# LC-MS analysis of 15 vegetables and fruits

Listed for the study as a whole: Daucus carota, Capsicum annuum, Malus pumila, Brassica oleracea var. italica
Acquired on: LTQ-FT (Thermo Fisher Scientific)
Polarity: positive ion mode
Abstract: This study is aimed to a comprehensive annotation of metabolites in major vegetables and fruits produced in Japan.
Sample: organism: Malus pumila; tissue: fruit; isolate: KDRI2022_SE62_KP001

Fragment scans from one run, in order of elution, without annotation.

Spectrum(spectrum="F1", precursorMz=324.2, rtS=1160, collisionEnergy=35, peak_list=[(212.2, 3), (268.1, 100)])

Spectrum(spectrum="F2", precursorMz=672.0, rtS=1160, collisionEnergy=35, peak_list=[(335.2, 46), (405.0, 65), (406.2, 40), (472.2, 53), (481.2, 6), (509.9, 100), (512.8, 20), (524.0, 17), (556.1, 26), (621.9, 35), (635.2, 15)])

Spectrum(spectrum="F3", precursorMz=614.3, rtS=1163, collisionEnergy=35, peak_list=[(306.3, 8), (362.6, 16), (371.2, 17), (391.9, 16), (432.3, 11), (443.2, 100), (516.0, 13), (568.2, 5)])

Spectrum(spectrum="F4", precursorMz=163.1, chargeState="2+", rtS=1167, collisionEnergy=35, peak_list=[(84.8, 4), (89.0, 2), (96.9, 9), (98.9, 6), (102.9, 4), (106.9, 13), (114.8, 8), (117.0, 100), (121.0, 2), (126.9, 13), (134.9, 17), (144.9, 67)])

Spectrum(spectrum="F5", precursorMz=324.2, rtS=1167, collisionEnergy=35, peak_list=[(212.0, 3), (268.1, 100)])

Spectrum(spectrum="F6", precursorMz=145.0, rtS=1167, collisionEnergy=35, peak_list=[(84.9, 7), (96.9, 4), (98.9, 24), (126.8, 100)])

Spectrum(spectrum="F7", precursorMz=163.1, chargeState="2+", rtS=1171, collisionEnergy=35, peak_list=[(84.9, 6), (88.8, 4), (96.9, 8), (98.9, 4), (102.9, 4), (107.0, 11), (114.9, 9), (116.9, 100), (120.9, 3), (126.9, 16), (134.8, 20), (144.8, 74)])

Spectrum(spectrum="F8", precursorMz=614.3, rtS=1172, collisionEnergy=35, peak_list=[(349.3, 34), (365.4, 44), (403.4, 52), (431.8, 15), (443.1, 25), (451.9, 15), (452.9, 17), (523.8, 34), (533.5, 38), (534.3, 100), (541.8, 14), (554.9, 16)])

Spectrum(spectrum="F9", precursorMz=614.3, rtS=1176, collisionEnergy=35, peak_list=[(272.0, 56), (283.2, 72), (333.7, 46), (350.4, 19), (365.5, 92), (398.3, 85), (407.4, 23), (433.9, 85), (441.8, 17), (443.4, 100), (480.2, 18), (517.1, 54), (521.6, 14), (523.5, 9), (577.8, 71), (596.3, 31), (597.5, 36)])

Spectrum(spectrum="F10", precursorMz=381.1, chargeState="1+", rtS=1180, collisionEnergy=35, peak_list=[(163.1, 3), (201.0, 100), (209.8, 4), (218.9, 94), (232.8, 3), (249.2, 5), (251.1, 10), (277.1, 5), (281.3, 8), (288.3, 4), (290.4, 72), (291.1, 26), (301.2, 4), (302.9, 9), (306.1, 4), (307.1, 4), (308.5, 13), (319.0, 15), (320.9, 4), (327.1, 3), (333.1, 5), (335.0, 15), (336.8, 3), (344.8, 14), (351.1, 5), (352.5, 4), (362.9, 52), (363.7, 12)])

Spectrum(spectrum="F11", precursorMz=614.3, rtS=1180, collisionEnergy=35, peak_list=[(264.8, 3), (272.4, 38), (307.4, 6), (308.5, 5), (359.1, 3), (365.2, 4), (391.8, 8), (443.3, 100), (452.2, 4), (514.5, 3), (526.1, 4), (567.7, 8), (596.5, 2)])

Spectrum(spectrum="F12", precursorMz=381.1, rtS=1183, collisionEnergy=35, peak_list=[(165.1, 3), (201.0, 82), (210.1, 9), (219.0, 82), (233.1, 2), (247.0, 3), (249.1, 4), (261.1, 5), (273.2, 3), (290.3, 100), (291.1, 8), (295.1, 2), (308.6, 4), (317.3, 4), (319.2, 4), (335.2, 12), (345.0, 6), (351.2, 3), (353.2, 6), (357.2, 6), (362.6, 11), (363.2, 31), (364.0, 3), (366.4, 2)])

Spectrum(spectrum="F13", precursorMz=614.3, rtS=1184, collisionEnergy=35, peak_list=[(302.3, 3), (305.5, 3), (411.5, 4), (443.2, 100), (477.7, 4), (479.2, 2), (481.2, 3), (569.4, 5), (603.9, 8)])

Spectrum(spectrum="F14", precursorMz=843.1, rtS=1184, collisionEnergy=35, peak_list=[(500.1, 31), (621.2, 100)])

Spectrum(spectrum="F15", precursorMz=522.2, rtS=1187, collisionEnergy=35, peak_list=[(183.1, 12), (204.2, 12), (254.3, 18), (283.4, 24), (288.9, 5), (313.7, 28), (325.0, 100), (341.0, 15), (342.9, 68), (360.2, 37), (364.8, 36), (390.0, 16), (421.2, 30), (440.8, 38), (463.5, 22), (477.1, 12), (487.0, 90), (503.8, 4), (505.1, 24)])

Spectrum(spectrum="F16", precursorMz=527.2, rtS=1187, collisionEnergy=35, peak_list=[(365.2, 100)])

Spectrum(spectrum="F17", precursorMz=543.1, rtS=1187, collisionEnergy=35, peak_list=[(381.1, 100)])

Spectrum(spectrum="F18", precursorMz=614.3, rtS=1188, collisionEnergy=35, peak_list=[(272.1, 12), (371.2, 3), (443.2, 100), (444.0, 2)])

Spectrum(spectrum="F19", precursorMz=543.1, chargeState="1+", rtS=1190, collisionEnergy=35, peak_list=[(381.1, 100)])

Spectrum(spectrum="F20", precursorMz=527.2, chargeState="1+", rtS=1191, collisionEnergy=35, peak_list=[(365.1, 100)])

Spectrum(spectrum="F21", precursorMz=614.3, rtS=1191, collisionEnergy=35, peak_list=[(362.0, 3), (443.2, 100), (523.8, 4), (567.6, 2)])

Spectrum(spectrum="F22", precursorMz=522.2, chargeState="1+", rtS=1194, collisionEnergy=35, peak_list=[(178.7, 5), (239.3, 5), (252.9, 11), (289.0, 3), (306.4, 16), (324.4, 65), (325.1, 27), (342.9, 100), (345.2, 15), (418.1, 5), (477.0, 11), (486.7, 32), (503.4, 24), (504.8, 25)])

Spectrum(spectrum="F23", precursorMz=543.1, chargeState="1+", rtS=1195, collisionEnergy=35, peak_list=[(381.1, 100)])

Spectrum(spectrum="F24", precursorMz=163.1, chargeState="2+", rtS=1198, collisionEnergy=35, peak_list=[(80.9, 2), (84.9, 6), (96.9, 8), (98.9, 5), (102.8, 3), (106.9, 8), (115.0, 8), (116.8, 100), (127.0, 14), (134.9, 16), (144.9, 59)])

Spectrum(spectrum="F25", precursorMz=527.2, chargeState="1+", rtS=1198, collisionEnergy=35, peak_list=[(365.2, 100)])

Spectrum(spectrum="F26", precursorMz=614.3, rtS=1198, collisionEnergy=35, peak_list=[(272.1, 5), (300.9, 4), (362.1, 7), (443.2, 100), (451.9, 5), (521.8, 5)])

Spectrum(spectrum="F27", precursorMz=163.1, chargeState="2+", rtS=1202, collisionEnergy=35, peak_list=[(84.8, 7), (96.9, 10), (98.9, 4), (102.8, 4), (106.8, 12), (114.8, 9), (116.9, 100), (120.9, 3), (126.9, 18), (134.9, 18), (144.9, 65)])

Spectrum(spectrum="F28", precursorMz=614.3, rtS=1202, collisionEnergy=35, peak_list=[(263.1, 4), (272.2, 20), (443.2, 100), (443.9, 3), (480.4, 3), (533.1, 6), (569.2, 4)])

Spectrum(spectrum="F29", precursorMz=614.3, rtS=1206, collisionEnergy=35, peak_list=[(272.2, 7), (281.2, 2), (362.2, 2), (443.3, 100), (451.7, 7), (487.1, 4)])

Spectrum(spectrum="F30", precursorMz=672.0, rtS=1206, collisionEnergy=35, peak_list=[(201.2, 34), (311.3, 38), (365.3, 100), (566.8, 55)])
